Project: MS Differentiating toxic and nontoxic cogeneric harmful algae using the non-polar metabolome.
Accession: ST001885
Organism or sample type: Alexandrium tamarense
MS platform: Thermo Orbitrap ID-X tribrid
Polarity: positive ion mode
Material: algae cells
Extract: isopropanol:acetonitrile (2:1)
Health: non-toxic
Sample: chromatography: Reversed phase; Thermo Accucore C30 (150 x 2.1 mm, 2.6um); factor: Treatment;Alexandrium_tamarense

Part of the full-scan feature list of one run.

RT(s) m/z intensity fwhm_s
408 993.774 2.8e5 3
408 647.459 1.3e6 3
408 944.755 1.3e6 4
408 1014.833 9.6e5 3
408 858.661 7.4e5 4
408 1061.834 6.7e5 3
408 1028.849 4.9e5 3
408 173.449 4.5e5 7
408 896.677 4.4e5 6
408 595.650 3.4e5 3
408 776.640 3.0e5 3
408 361.222 3.0e5 21
408 1460.976 2.9e5 2
408 740.640 2.8e5 4
409 914.745 2.6e6 2
409 508.545 1.3e6 3
409 906.718 1.0e6 6
409 950.744 9.0e5 6
409 978.755 7.1e5 4
409 1171.739 6.9e5 3
409 856.703 6.6e5 5
409 1232.964 5.9e5 3
409 847.646 5.5e5 4
409 338.342 4.9e5 61
409 959.753 3.2e5 7
409 926.781 3.2e5 3
409 1214.880 3.1e5 3
409 917.725 2.9e5 5
409 1561.138 2.8e5 3
409 1228.896 2.6e5 3
409 1170.818 2.7e6 3
409 909.550 5.1e5 3
409 751.562 4.7e5 17
409 1000.797 3.9e5 4
409 1534.170 3.5e5 2
409 1371.032 3.4e5 3
410 930.719 2.1e6 7
410 917.579 1.7e6 4
410 994.771 1.2e6 4
410 1064.849 9.7e5 3
410 884.734 9.1e5 3
410 1006.807 7.3e5 3
410 1078.864 6.3e5 3
410 1012.781 3.8e5 3
410 1130.787 2.9e5 3
410 371.316 1.3e6 105
410 1211.110 1.1e6 2
410 579.535 1.1e6 3
410 891.527 6.8e5 4
410 1049.726 6.0e5 3
410 1506.088 4.4e5 2
410 687.515 3.2e5 4
410 663.454 3.1e5 15
411 537.572 2.1e6 4
411 1486.170 4.0e5 2
411 716.640 2.9e5 7
412 912.708 2.4e6 3
412 968.770 1.6e6 3
412 624.677 1.4e6 4
412 1007.289 1.4e6 3
412 638.692 9.0e5 3
412 961.700 7.0e5 2
412 1000.760 6.1e5 6
412 905.606 4.1e5 3
412 563.587 2.8e5 3
412 1122.785 1.5e6 4
412 931.722 1.1e6 7
412 858.718 5.2e5 6
412 883.722 5.2e5 6
412 908.734 4.9e5 4
412 890.687 4.4e5 4
412 819.821 4.3e5 4
412 904.603 4.0e5 2
412 872.677 3.8e5 3
412 1176.901 3.5e5 3
412 650.692 2.9e5 3
412 870.739 2.8e5 2
413 1146.817 2.6e6 3
413 1196.834 2.0e6 3
413 955.621 4.6e5 4
413 1536.186 4.5e5 3
413 990.754 3.9e5 4
413 976.739 3.7e5 3
413 980.770 3.6e5 3
413 903.600 2.6e5 3
413 922.692 1.4e6 3
413 1308.913 1.2e6 3
413 850.713 7.0e5 2
413 640.624 5.1e5 3
413 831.691 4.8e5 7
413 859.655 4.4e5 3
413 652.672 3.1e5 12
413 553.519 2.9e5 4
413 946.692 2.9e5 3
413 846.661 2.6e5 6
414 916.739 2.4e6 3
414 1096.802 1.8e6 4
414 750.559 1.1e6 9
414 1022.754 1.1e6 3
414 933.738 9.9e5 7
414 882.718 7.4e5 6
414 570.546 4.3e5 3
414 1062.797 4.2e5 3
414 820.645 4.2e5 5
414 1755.261 3.5e5 2
414 853.574 3.1e5 3
414 888.708 3.0e5 2
414 654.640 2.8e5 2
414 858.661 2.3e6 4
414 553.440 3.2e5 4
414 1363.062 2.9e5 3
415 1166.865 5.9e5 3
415 830.687 5.8e5 8
415 835.642 4.8e5 5
415 1002.812 4.2e5 4
415 863.616 3.3e5 3
415 1016.828 2.6e5 5
415 932.734 1.7e6 7
415 937.689 7.8e5 4
415 764.574 7.3e5 30
416 413.266 1.1e6 32
416 436.342 7.8e5 49
417 744.593 1.2e6 3
417 834.718 1.0e6 3
417 1178.917 7.7e5 4
417 915.647 6.6e5 4
417 839.673 5.6e5 3
417 1476.052 2.9e5 4
417 889.632 1.9e6 4
417 553.440 1.1e6 4
417 780.629 8.6e5 5
417 1192.881 8.0e5 3
417 892.651 6.4e5 4
417 552.433 5.1e5 4
417 1414.059 3.3e5 3
418 898.692 3.7e5 4
418 1044.802 3.4e5 3
418 982.750 2.7e5 6
418 965.663 1.5e6 3
418 964.739 9.4e5 6
418 899.695 6.3e5 4
418 948.708 5.8e5 3
418 988.739 5.5e5 4
418 1030.786 4.4e5 3
418 1313.047 4.0e5 4
418 1095.323 3.9e5 3
419 964.817 2.5e6 3
419 862.692 2.5e6 3
419 894.739 2.1e6 3
419 918.755 2.0e6 3
419 1081.308 2.0e6 3
419 942.666 1.7e6 7
419 978.833 1.7e6 3
419 990.833 8.5e5 4
419 1004.849 4.8e5 4
419 855.590 3.4e5 3
419 958.750 5.7e5 8
419 917.579 5.6e5 4
419 1218.948 4.6e5 4
419 822.661 4.2e5 3
419 1707.066 2.9e5 3
420 860.676 2.1e6 3
420 1108.802 3.0e5 3
420 1573.967 2.4e6 3
420 747.608 6.8e5 4
420 1085.847 6.0e5 3
420 837.658 5.8e5 7
420 1090.802 4.0e5 3
420 1089.865 2.8e5 3
420 890.693 2.7e5 9
420 963.705 2.7e5 5
420 846.661 2.7e5 4
421 712.588 1.4e6 4
421 832.703 1.1e6 7
421 992.791 9.3e5 3
421 902.781 8.5e5 4
421 910.750 7.3e5 6
421 943.670 5.4e5 7
421 740.619 4.0e5 4
421 1428.075 3.8e5 3
421 695.561 3.3e5 3
421 717.543 3.0e5 3
422 796.682 2.6e6 4
422 941.663 2.3e6 7
422 858.661 1.8e6 4
422 1006.786 1.0e6 7
422 934.750 8.1e5 6
422 916.797 5.5e5 6
422 929.615 4.9e5 5
422 915.705 4.5e5 4
422 892.703 3.6e5 3
422 939.705 3.1e5 4
422 863.616 3.0e5 4
422 891.648 1.9e6 4
422 884.734 9.2e5 10
422 1077.758 7.6e5 4
422 917.663 7.5e5 4
422 1020.802 6.8e5 7
422 940.739 4.6e5 4
422 860.734 3.4e5 10
423 956.770 1.3e6 4
423 918.718 9.3e5 4
423 970.786 8.8e5 4
423 924.708 7.6e5 3
423 871.574 5.7e5 4
423 982.786 5.3e5 3
423 952.797 3.2e5 4
423 1158.818 1.7e6 4
423 991.679 1.7e6 3
423 967.679 1.6e6 4
423 697.718 1.4e6 4
423 974.723 1.4e6 3
423 990.754 9.9e5 3
423 1014.755 9.8e5 3
423 984.765 6.9e5 15
423 1103.773 5.7e5 4
423 1046.817 5.3e5 4
423 1071.821 4.0e5 3
423 882.719 3.7e5 6
423 1436.101 3.0e5 3
423 1013.734 2.9e5 3
423 784.645 2.7e5 6
424 1032.802 8.8e5 3
424 711.734 8.1e5 4
424 632.595 7.0e5 3
424 1056.802 6.3e5 3
424 898.692 4.2e5 4
424 901.548 4.1e5 4
424 994.330 3.1e5 2
424 742.635 2.7e5 3
424 979.679 2.6e5 3
424 1229.820 6.8e5 4
424 865.711 6.2e5 7
424 1124.834 4.8e5 3
424 1349.047 3.4e5 4
425 804.672 2.2e6 3
425 841.632 1.7e6 7
425 907.758 8.8e5 7
425 716.619 5.9e5 3
425 921.774 5.6e5 3
425 810.697 5.4e5 4
425 1099.862 5.2e5 4
425 1250.881 4.5e5 3
425 815.674 4.1e5 4
425 1056.821 3.9e5 3
425 809.627 3.6e5 3
425 824.713 3.4e5 3
425 810.661 2.6e5 8
425 536.577 7.0e5 4
425 810.719 4.5e5 4
425 834.719 4.3e5 7
425 989.720 3.2e5 4
426 985.769 5.9e5 10
427 893.663 1.8e6 3
427 1155.327 1.5e6 4
427 916.739 1.2e6 6
427 990.797 9.4e5 3
427 972.801 8.5e5 4
427 886.750 6.8e5 4
427 1443.094 6.7e5 3
427 1442.091 4.6e5 4
427 936.766 4.3e5 7
427 1169.342 3.6e5 4
427 1156.347 3.2e5 3
427 966.755 2.5e6 3
427 958.786 1.5e6 3
427 647.559 1.3e6 3
427 965.734 8.3e5 3
427 1272.128 6.8e5 3
427 1017.694 4.6e5 3
427 959.653 4.6e5 3
427 915.718 4.1e5 3
427 607.566 4.1e5 4
427 1568.248 3.6e5 3
427 980.770 3.2e5 2
427 994.786 3.0e5 5
427 863.674 2.7e5 9
427 835.722 2.6e5 7
428 1022.817 2.2e6 3
428 950.723 8.2e5 3
428 622.577 4.3e5 4
428 715.546 3.5e5 3
428 929.616 2.9e5 3
428 906.718 2.8e5 3
428 993.694 2.0e6 4
428 1016.770 1.1e6 3
428 1058.817 1.0e6 4
428 1072.833 7.4e5 3
428 652.708 3.7e5 3
428 887.753 3.6e5 6
428 565.603 2.7e5 4
429 906.755 1.2e6 8
429 920.770 8.4e5 8
429 1341.079 8.2e5 4
429 1096.852 1.8e6 3
429 858.719 7.2e5 12
429 824.677 4.6e5 3
429 1018.864 4.6e5 3
429 948.786 4.5e5 3
429 786.659 4.2e5 2
429 937.769 3.3e5 7
429 1032.880 3.2e5 3
429 1490.201 3.1e5 2
430 891.647 2.7e6 4
430 956.770 2.0e6 3
430 970.786 1.5e6 4
430 848.677 9.9e5 3
430 874.692 8.4e5 4
430 913.711 7.6e5 3
430 798.661 3.1e5 4
430 1703.319 3.1e5 3
430 1299.032 2.9e5 3
430 881.606 6.0e5 4
430 718.635 5.1e5 3
430 902.723 4.0e5 4
430 1708.273 3.8e5 3
430 907.621 3.3e5 4
430 836.734 3.2e5 4
431 1456.106 8.3e5 3
431 813.680 4.3e5 4
431 1482.121 3.6e5 3
431 862.749 9.3e5 3
431 867.704 4.5e5 3
432 1244.361 4.2e5 4
432 865.689 3.2e5 4
432 1068.349 2.6e5 3
433 969.694 1.6e6 3
433 915.727 1.3e6 7
433 1042.786 7.8e5 4
433 1034.817 5.4e5 3
433 992.770 5.1e5 3
433 1048.833 4.9e5 4
433 1446.157 3.7e5 4
433 1419.137 2.8e5 3
433 1019.710 2.4e6 3
433 1229.346 1.6e6 3
433 1084.833 7.3e5 4
433 1098.849 5.7e5 4
434 912.765 6.2e5 7
434 1243.361 4.5e5 4
434 917.721 3.3e5 6
434 1501.967 2.1e6 4
434 859.622 2.6e5 4
435 922.786 2.1e6 4
435 866.723 1.7e6 4
435 721.578 1.2e6 4
435 772.685 3.2e5 3
435 636.593 2.7e5 3
435 972.802 2.4e6 3
435 916.739 2.4e6 3
435 850.692 1.3e6 3
435 744.654 6.9e5 4
435 1404.983 3.5e5 3
435 894.755 2.7e5 4
435 904.739 2.6e5 3
436 900.708 5.2e5 5
436 883.622 4.7e5 4
436 909.637 4.3e5 3
436 906.812 3.7e5 4
436 1734.369 3.3e5 3
436 1738.321 3.1e5 3
436 1712.305 2.9e5 2
436 938.781 1.1e6 4
436 860.734 1.1e6 5
436 836.734 6.4e5 4
436 791.616 5.7e5 4
436 930.812 5.3e5 4
436 943.736 3.6e5 5
437 856.739 7.6e5 4
437 921.529 6.3e5 4
437 864.765 3.1e5 4
438 968.770 9.3e5 4
438 870.755 4.6e5 4
438 1084.851 3.0e5 3
438 1452.983 3.0e5 5
438 1542.078 3.0e5 3
438 945.694 2.5e6 4
438 1060.833 2.3e6 4
438 1018.786 2.0e6 4
438 1010.817 1.5e6 4
438 1024.833 1.1e6 4
438 812.677 8.0e5 5
438 762.661 5.9e5 4
438 910.750 5.1e5 4
438 1018.769 3.9e5 3
438 974.818 3.1e5 3
438 944.828 3.0e5 5
438 226.951 3.0e5 10
438 812.734 2.8e5 3
438 978.755 2.7e5 3
439 824.713 2.1e6 4
439 1074.848 1.7e6 4
439 1110.848 6.0e5 3
439 754.635 4.7e5 4
439 1011.684 4.4e5 4
439 1563.143 4.2e5 3
439 737.608 3.9e5 3
439 755.638 3.7e5 3
439 1142.368 2.9e5 3
439 980.828 2.8e5 5
